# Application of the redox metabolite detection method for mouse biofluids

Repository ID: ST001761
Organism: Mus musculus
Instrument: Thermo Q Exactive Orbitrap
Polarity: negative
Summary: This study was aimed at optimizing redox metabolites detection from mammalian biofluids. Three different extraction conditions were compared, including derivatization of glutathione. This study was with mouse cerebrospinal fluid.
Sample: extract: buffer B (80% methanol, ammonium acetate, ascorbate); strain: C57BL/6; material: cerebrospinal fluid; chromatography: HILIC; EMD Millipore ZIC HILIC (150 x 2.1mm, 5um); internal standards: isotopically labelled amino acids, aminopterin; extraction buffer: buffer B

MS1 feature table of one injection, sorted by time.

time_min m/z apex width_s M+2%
6.89 105.056 1.9e4 15 -
6.92 122.968 1.1e5 78 -
6.92 320.896 6.0e4 39 -
6.92 160.025 4.2e4 21 -
6.92 173.057 4.0e4 21 -
6.92 172.025 3.4e4 14 -
6.92 146.966 3.1e4 18 -
6.92 310.878 2.9e4 27 -
6.92 312.914 2.8e4 18 -
6.92 186.041 2.6e4 5 -
6.92 96.009 2.4e4 56 -
6.92 201.113 2.1e4 24 -
6.92 119.035 1.9e4 9 -
6.92 197.958 1.9e4 23 -
6.92 113.036 1.9e4 12 -
6.94 364.991 6.2e4 3 -
6.94 260.993 5.4e4 3 -
6.94 298.943 3.8e4 3 -
6.94 188.939 1.6e5 75 -
6.94 140.978 9.6e4 75 -
6.94 206.950 9.4e4 74 -
6.94 294.904 5.7e4 47 -
6.94 152.989 5.5e4 6 -
6.94 298.914 5.3e4 44 -
6.94 327.036 4.6e4 8 -
6.94 247.046 2.8e4 4 -
6.94 159.066 2.4e4 6 -
6.94 207.012 2.3e4 47 -
6.94 268.924 2.1e4 6 -
6.97 258.921 6.5e4 47 -
6.97 152.996 6.2e4 18 -
6.97 215.020 4.3e4 24 -
6.97 246.930 3.1e4 26 -
6.97 125.036 2.1e4 11 -
6.99 187.098 6.4e4 24 -
6.99 222.915 6.0e4 50 -
6.99 155.071 2.7e4 38 -
6.99 296.074 2.0e4 14 -
6.99 167.058 1.9e4 9 -
7.02 154.947 1.2e5 71 -
